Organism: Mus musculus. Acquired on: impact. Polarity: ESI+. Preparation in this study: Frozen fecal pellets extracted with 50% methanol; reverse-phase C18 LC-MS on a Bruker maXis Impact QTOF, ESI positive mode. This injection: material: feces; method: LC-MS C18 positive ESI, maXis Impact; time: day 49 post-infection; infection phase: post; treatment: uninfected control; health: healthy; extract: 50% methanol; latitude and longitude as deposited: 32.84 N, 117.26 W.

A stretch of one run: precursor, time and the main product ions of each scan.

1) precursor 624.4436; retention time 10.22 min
622.0299	100
621.4176	13
540.0030	10
117.0953	9
389.2506	8
447.2957	7
175.1362	7
505.3376	6
563.3763	6
108.0901	5
115.0798	5
431.2790	5
433.2757	5
477.9920	4
99.0848	4
373.2409	4
489.3205	4
87.0481	4

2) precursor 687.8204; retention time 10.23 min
685.2131	100
685.4562	93
117.0952	77
389.2523	74
505.3338	73
175.1358	71
684.9654	64
684.7209	58
447.2936	56
157.1237	56
679.4616	53
685.7116	52
424.2736	52
621.4222	52
99.0842	47
115.0789	44
89.0641	42
497.3229	42

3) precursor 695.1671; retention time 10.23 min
447.2940	100
117.0960	100
403.2481	87
389.2525	85
432.2725	81
490.3149	79
693.4569	76
461.2904	71
438.2892	67
673.1267	64
175.1362	62
409.2674	62
548.3528	56
693.1239	56
377.2172	55
496.3301	54
519.3329	53
374.2309	52

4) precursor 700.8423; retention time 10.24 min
697.4665	100
697.1290	72
697.7988	66
698.1315	27
698.4691	13
389.2514	12
621.4205	12
447.2920	11
117.0945	11
563.3768	10
505.3374	10
432.2768	9
679.4575	9
409.2704	8
115.0805	8
177.1145	8
380.2456	7
403.2523	7

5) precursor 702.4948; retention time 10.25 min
699.9702	100
699.4758	96
699.7216	88
447.2918	83
563.3754	56
621.4186	55
389.2532	55
700.2275	54
505.3323	52
461.2934	51
117.0949	47
432.2706	47
687.4699	44
175.1349	43
679.4602	39
519.3363	38
403.2491	34
700.4717	34

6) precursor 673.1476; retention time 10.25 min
671.4421	100
117.0954	26
447.2946	22
175.1374	20
505.3344	18
108.0904	18
115.0781	17
621.4229	16
233.1800	15
389.2482	13
99.0846	13
563.3811	12
87.0480	12
186.1284	11
157.1251	10
419.2677	9
133.0910	9
653.4484	9

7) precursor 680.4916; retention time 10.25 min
497.3209	100
175.1367	98
447.2942	93
678.4534	93
389.2543	91
677.4517	83
117.0954	82
468.3006	79
439.2834	78
409.2662	77
410.2591	68
505.3337	67
677.7829	65
439.7850	62
381.2357	62
133.0891	61
391.2338	61
467.3084	61

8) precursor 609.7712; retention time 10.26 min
447.2937	100
117.0946	84
389.2535	80
563.3755	78
371.2468	72
313.2004	64
505.3359	57
108.0894	56
175.1369	50
157.1257	46
233.1813	46
448.2960	41
166.1327	36
438.2943	36
390.2532	35
607.4000	32
87.0501	31
186.1281	27

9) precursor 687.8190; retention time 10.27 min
117.0954	100
447.2941	92
439.2791	78
563.3759	77
679.4611	76
389.2490	73
409.2695	68
685.4651	65
685.2106	58
505.3370	57
684.9620	56
526.3463	56
410.2633	56
497.3197	55
467.3100	54
621.4189	54
449.2736	49
497.8249	49

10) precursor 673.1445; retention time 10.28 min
671.4435	100
447.2951	61
117.0940	61
175.1363	49
621.4203	45
505.3374	37
563.3804	34
233.1765	31
99.0836	31
115.0794	29
87.0482	28
389.2507	26
157.1249	26
347.2055	26
388.2461	25
504.3279	24
380.2472	23
313.2019	23

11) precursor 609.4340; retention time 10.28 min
563.3781	100
117.0954	94
505.3374	83
389.2547	79
447.2946	75
175.1367	64
157.1258	60
371.2423	51
380.2502	48
467.3102	47
108.0909	45
331.2131	39
438.2917	39
233.1788	37

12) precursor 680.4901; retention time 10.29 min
447.2932	100
439.2816	73
389.2542	67
468.3038	67
497.3229	63
526.3422	58
409.2666	56
117.0948	56
563.3781	56
410.2581	54
505.3362	48
380.2485	48
677.4485	47
449.2751	46
678.4493	46
555.3655	46
438.2895	45
175.1355	45

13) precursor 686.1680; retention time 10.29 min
682.7898	100
683.1254	81
682.4547	53
683.4615	30
447.2933	19
505.3374	18
117.0951	18
563.3774	17
468.3026	16
175.1369	16
682.6929	14
389.2545	13
439.2793	13
621.4189	13
683.7900	13
679.4575	12
681.4430	11
682.9542	11

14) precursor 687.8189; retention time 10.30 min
447.2946	100
389.2527	95
468.3013	85
621.4177	83
679.4615	80
497.3207	74
563.3764	74
117.0944	71
672.7886	70
439.2808	67
684.9692	66
391.2325	65
410.2581	63
685.4662	63
505.3371	58
438.2891	56
681.4407	55
685.2176	51

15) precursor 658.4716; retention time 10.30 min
117.0949	100
447.2940	99
108.0899	80
175.1370	77
389.2536	71
505.3348	65
87.0469	64
656.4295	61
233.1763	59
656.6854	58
157.1249	53
99.0847	51
409.2681	50
563.3792	47
656.9219	45
621.4218	43
655.4650	42
419.2629	42

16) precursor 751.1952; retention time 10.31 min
117.0932	100
749.5190	79
563.3748	77
736.1603	62
673.1215	60
708.4625	59
621.4173	58
447.2867	58
461.2970	57
736.4965	52
697.4637	50
672.7902	50
419.2638	49
87.0487	48
175.1366	48
389.2450	47
687.7897	47
679.4627	46

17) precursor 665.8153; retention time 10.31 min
663.4487	100
663.2010	91
662.9472	69
663.6993	48
447.2952	34
446.2859	34
389.2499	31
117.0944	29
409.2694	27
438.2922	27
475.3083	26
388.2480	24
380.2489	24
417.2622	23
663.9507	23
175.1358	22
505.3349	20
438.7955	19

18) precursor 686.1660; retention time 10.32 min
682.7910	100
683.1263	69
682.4547	66
683.4592	30
117.0952	15
389.2518	13
447.2933	13
683.7917	12
439.2829	12
526.3442	12
682.9467	12
682.1172	11
621.4189	11
505.3375	10
563.3743	10
679.4604	10
175.1358	9
410.2580	9

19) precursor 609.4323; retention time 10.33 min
389.2534	100
447.2941	89
505.3351	87
563.3762	70
117.0957	69
467.3127	56
438.2899	53
409.2721	48

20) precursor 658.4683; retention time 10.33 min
389.2531	100
117.0947	90
447.2931	86
505.3388	73
175.1348	70
651.4303	69
621.4197	66
656.9384	55
233.1771	53
593.3956	49
186.1253	49
563.3763	47
157.1258	47
380.2476	46
419.2638	45
99.0857	44
656.4314	42
313.2009	42

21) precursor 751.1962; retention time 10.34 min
505.3321	100
117.0937	99
736.1589	87
563.3798	84
447.2942	83
736.4990	69
672.7850	56
679.4584	55
157.1285	54
175.1354	54
673.1290	51
389.2452	51
99.0849	48
737.4983	48
621.4167	47
749.5314	46
313.2000	44
186.1288	44

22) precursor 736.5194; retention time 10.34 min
117.0942	100
721.4887	85
175.1366	84
447.2951	68
157.1257	67
732.9908	65
99.0839	62
389.2517	62
733.4991	60
697.2110	59
419.2630	54
505.3344	53
186.1277	51
504.3261	51
483.3104	50
687.4699	50
468.3038	48
460.3035	45

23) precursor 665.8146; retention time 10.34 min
663.1974	100
663.4479	91
662.9512	80
663.7027	61
447.2949	51
409.2716	35
117.0954	35
417.2676	34
388.2451	34
446.2885	32
504.3251	30
380.2480	28
475.3090	27
389.2541	26
467.3109	26
405.2486	25
505.3384	24
175.1350	23

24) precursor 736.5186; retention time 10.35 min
117.0959	100
721.4902	74
733.2448	51
732.9948	49
732.7360	47
99.0846	47
512.3245	43
505.3361	42
447.2930	42
424.7722	41
175.1366	40
419.2671	39
424.2704	35
697.4645	35
733.4963	34
115.0787	34
496.3263	34
682.1282	34

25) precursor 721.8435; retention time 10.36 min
719.2223	100
719.4725	91
157.1246	65
702.4747	58
718.8239	46
117.0947	44
447.2932	41
719.7172	39
505.3370	38
108.0909	37
673.1271	36
482.3228	36
175.1358	35
87.0461	34
533.3483	34
446.2886	34
504.3262	34
99.0845	32

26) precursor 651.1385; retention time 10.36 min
649.4286	100
424.2741	50
447.2952	49
453.2961	46
482.3166	44
395.2534	42
117.0952	42
438.2922	41
409.2683	35
389.2540	35
419.2650	34
511.3378	31
366.2327	30
175.1361	29
477.3074	28
505.3341	26
496.3333	25
361.2229	25

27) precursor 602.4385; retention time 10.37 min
438.2914	100
447.2962	94
409.2698	93
389.2523	93
505.3372	61
467.3117	58
380.2481	57
409.7726	52
496.3318	52
117.0947	49
438.7923	42
467.8155	41
371.2433	39
351.2304	38
175.1358	36
331.2108	34
186.1284	34
380.7500	33

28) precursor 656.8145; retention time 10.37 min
389.2527	100
505.3358	98
563.3762	91
117.0949	89
453.2968	87
653.4449	81
447.2966	76
653.7799	70
654.4440	67
621.4247	62
380.2470	58
424.2752	52
371.2434	51
482.3135	51
409.2673	46
438.2913	45
651.4325	45
419.2600	44

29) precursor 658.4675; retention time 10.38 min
447.2936	100
117.0941	75
389.2533	68
563.3770	62
419.2644	60
621.4219	56
453.2950	55
409.2689	48
505.3359	46
424.2713	46
482.3152	42
651.4345	41

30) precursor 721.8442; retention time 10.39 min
719.4741	100
447.2965	98
175.1346	82
505.3345	80
389.2502	78
157.1235	76
117.0946	73
548.3640	70
490.3181	64
719.2178	63
673.1246	61
313.1996	59
719.9919	59
719.7180	58
519.3310	55
621.4214	55
375.2400	54
438.2923	53

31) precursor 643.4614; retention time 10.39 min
641.4382	100
641.1882	95
640.9385	62
641.6884	52
447.2970	38
117.0946	36
108.0894	34
641.9332	32
175.1365	29
621.4164	28
389.2516	26
563.3785	26
87.0482	25
157.1258	22
505.3390	21
137.1102	21
115.0791	19
371.2441	19

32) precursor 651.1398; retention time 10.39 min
649.4266	100
453.2948	80
424.2744	65
447.2945	60
380.2478	56
395.2539	56
438.2901	53
361.2226	51
482.3188	46
366.2348	45
117.0949	45
389.2534	45
477.3058	38
419.2647	38
511.3385	36
175.1353	35
453.7980	35
648.4398	33

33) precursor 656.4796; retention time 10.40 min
653.4417	100
389.2524	75
117.0943	74
447.2944	70
652.9445	68
563.3776	62
409.2697	62
505.3350	58
621.4186	58
651.4302	57
424.2781	54
419.2612	53
653.1830	52
395.2550	49
175.1372	46
482.3196	44
453.2953	43
477.3045	42

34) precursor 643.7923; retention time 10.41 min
641.1886	100
641.4368	81
640.9337	75
641.6906	46
447.2938	39
117.0939	37
389.2510	36
621.4227	35
563.3784	32
505.3351	30
641.9393	28
99.0849	25
175.1370	23
409.2712	23
431.2802	23
607.4026	22
402.2630	20
157.1250	20

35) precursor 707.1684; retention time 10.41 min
705.4951	100
175.1347	94
424.2715	70
409.2697	70
117.0954	68
447.2955	62
99.0850	60
87.0480	60
658.4446	60
679.4630	59
687.7943	58
477.3087	57
505.3327	55
621.4176	54
133.0905	54
704.4619	52
453.2970	51
157.1264	51

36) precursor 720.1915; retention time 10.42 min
716.8119	100
716.4772	87
717.1484	73
717.4835	33
717.8196	16
117.0938	15
490.3114	12
563.3800	12
447.2988	11
679.4584	11
716.1368	10
490.8165	10
621.4158	9
505.3335	9
491.3131	9
377.2165	9
461.2974	8
175.1367	8

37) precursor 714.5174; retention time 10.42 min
658.4463	100
658.1152	95
711.2299	53
710.9791	49
658.7856	49
711.4791	47
692.4710	45
461.2955	41
712.1389	40
712.4699	38
519.3365	37
389.2513	36
447.2940	36
432.2719	34
175.1354	33
692.1351	33
117.0948	33
403.2503	33

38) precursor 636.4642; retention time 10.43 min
402.2629	100
467.3112	92
409.2675	90
447.2939	88
460.3011	87
431.2817	78
389.2540	78
489.3212	78
433.2800	76
373.2408	76
431.7847	74
460.8075	74
117.0938	74
375.2349	72
380.2485	61
438.2851	60
175.1364	59
438.7928	57

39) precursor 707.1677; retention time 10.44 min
117.0958	100
505.3385	95
175.1364	79
526.3423	68
621.4195	63
679.4561	59
447.2925	57
563.3809	56
389.2525	53
439.2805	53
157.1255	52
115.0790	51
99.0825	49

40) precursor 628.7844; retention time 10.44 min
389.2549	100
447.2960	87
621.4183	81
108.0901	80
175.1358	68
117.0950	66
563.3763	61
505.3357	50
438.2876	48
467.3127	45
157.1266	44
380.2476	41
233.1793	39
496.3322	39
506.3442	34
331.2108	34
429.2866	30
409.2666	30

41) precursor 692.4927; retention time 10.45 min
688.9651	100
689.2165	83
689.4690	74
175.1362	57
675.4474	51
117.0952	48
99.0847	45
108.0888	42
447.2927	41
688.7108	39
673.1231	39
621.4210	37
675.1942	35
673.4518	34
563.3776	32
505.3415	32
87.0481	31
115.0799	31

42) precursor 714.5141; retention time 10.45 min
692.4685	100
692.1380	89
711.2371	60
710.9776	50
432.2751	49
403.2483	46
389.2547	45
692.8109	42
461.2916	42
658.1184	39
712.4774	39
519.3357	37
658.4459	37
447.2943	36
490.3185	36
117.0953	36
693.1411	33
712.1307	33

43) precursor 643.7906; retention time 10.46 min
642.1762	100
641.4363	99
641.1866	94
640.9359	72
641.9234	70
641.6854	44
389.2516	41
447.2904	38
505.3365	37
433.2792	36
621.4220	36
563.3787	32
402.2606	30
460.3040	28
117.0951	28

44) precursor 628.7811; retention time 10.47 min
447.2929	100
563.3763	94
389.2526	86
505.3383	79
117.0936	78
621.4209	73
108.0910	65
175.1356	61
467.3124	48
438.2915	48
87.0476	46
409.2693	46
233.1766	45
525.3566	44
157.1244	42
380.2461	42
467.8179	39
99.0863	38

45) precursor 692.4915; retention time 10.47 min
688.9696	100
689.2154	77
117.0940	51
505.3335	49
389.2503	47
175.1369	46
688.7223	45
689.4647	44
563.3805	43
689.7051	39
447.2939	37
621.4206	35
679.4611	30
417.2695	28
475.3093	28
157.1270	27
395.2540	27
108.0893	27

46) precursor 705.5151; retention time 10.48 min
702.1385	100
702.4720	83
701.8054	57
702.8071	32
409.2705	25
679.4593	22
447.2970	20
563.3754	18
117.0943	18
175.1364	17
505.3395	17
410.2564	15
621.4188	14
526.3480	14
555.3641	14
389.2533	14
703.1396	13
468.3013	13

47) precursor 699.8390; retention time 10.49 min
439.2836	100
697.4598	99
643.7716	93
677.7966	85
447.2917	84
410.2605	83
468.2995	78
526.3410	74
643.4453	71
467.3116	71
677.4620	70
389.2495	68
678.1303	67
438.2908	61
497.3195	60
117.0945	58
438.7927	58
380.2486	54

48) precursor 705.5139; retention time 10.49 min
702.4703	100
702.1360	89
701.8016	72
702.8073	38
679.4608	18
497.3225	18
447.2953	18
409.2679	18
175.1359	17
389.2519	17
526.3438	16
621.4156	15
438.2880	14
117.0944	14
410.2617	14
505.3365	14
351.2298	13
186.1275	13

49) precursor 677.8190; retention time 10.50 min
675.4473	100
675.1924	92
674.9444	88
675.7012	51
675.9477	34
658.4446	22
117.0943	18
505.3358	17
664.1832	13
157.1246	12
175.1376	12
87.0488	11
674.2080	11
621.4166	11
389.2525	11
419.2636	11
137.1105	10
115.0782	10

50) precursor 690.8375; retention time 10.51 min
688.7160	100
688.4674	89
688.9655	79
687.7993	62
689.2139	52
687.4623	47
447.2946	35
389.2523	34
563.3754	28
688.1286	28
117.0954	28
446.2869	27
679.4620	24
388.2448	22
505.3394	22
621.4193	20
475.3069	20
504.3293	18

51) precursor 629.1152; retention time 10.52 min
447.2931	100
621.4175	78
505.3346	74
563.3761	68
389.2528	64
438.2892	59
117.0948	57
409.2704	55
467.3113	42
380.2470	37

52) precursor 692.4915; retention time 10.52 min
688.9662	100
689.2160	86
689.4666	72
117.0950	68
447.2943	64
621.4215	59
438.2914	59
389.2515	58
409.2709	56
446.2850	54
417.2643	50
505.3377	49
688.7197	45
533.3511	43

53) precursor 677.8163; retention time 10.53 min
675.1924	100
675.4466	93
674.9431	78
447.2942	43
675.6960	40
675.9505	36
482.3177	32
175.1360	31
505.3340	27
621.4169	25
117.0947	24
395.2533	21
563.3768	21
389.2513	20
108.0893	20
438.2893	20
453.8004	19
409.2733	17

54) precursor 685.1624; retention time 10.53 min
447.2924	100
504.3314	75
438.2885	73
409.2666	72
388.2451	69
417.2655	68
446.2892	66
533.3488	59
475.3099	58
117.0951	57
467.3117	57
389.2515	56
380.2483	55
563.3754	54
496.3293	53
347.2035	52
424.2744	47
405.2457	47

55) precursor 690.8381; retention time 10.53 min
688.9678	100
688.7164	95
688.4676	67
687.4608	65
687.7961	46
687.1288	44
689.2207	40
688.1315	33
447.2961	22
117.0951	22
679.4626	20
505.3363	20
389.2530	19
563.3761	18
475.3068	18
417.2688	16
525.3492	15
621.4191	15

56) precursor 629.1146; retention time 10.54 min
621.4188	100
447.2932	98
505.3347	81
563.3764	78
409.2692	69
467.3118	69
389.2509	68
438.2898	66
117.0955	49
380.2472	45
496.3318	44

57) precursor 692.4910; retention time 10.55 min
688.9661	100
447.2918	59
689.2144	51
689.4641	50
563.3733	44
505.3361	40
689.9569	40
504.3248	39
688.7170	38
117.0935	38
679.4603	37
389.2524	36
689.7073	35
409.2677	34
388.2437	33
186.1264	32
438.2877	32
621.4169	31

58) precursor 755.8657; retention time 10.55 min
677.7951	100
736.4932	85
366.2286	84
753.5027	79
117.0963	78
175.1380	75
677.4694	75
706.8139	73
740.8372	72
482.3141	70
505.3326	61
115.0788	58
737.5020	58
99.0835	57
157.1259	56
453.2988	56
417.2657	55
497.3181	52

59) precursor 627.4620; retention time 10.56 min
447.2923	100
505.3340	83
621.4196	81
389.2505	79
563.3770	65
409.2676	54
624.4290	51
117.0945	48
467.3092	47
380.2493	42
496.3297	36
438.2916	33
313.1998	32
380.7488	28
186.1284	28
467.8103	28

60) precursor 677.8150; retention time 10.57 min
675.1976	100
675.4451	87
447.2967	69
674.9441	61
453.2952	60
389.2524	59
409.2693	56
117.0952	53
424.2764	52
395.2532	48
482.3190	47
621.4215	46
505.3360	43
563.3759	41
675.6909	41
477.3038	39
438.2902	39
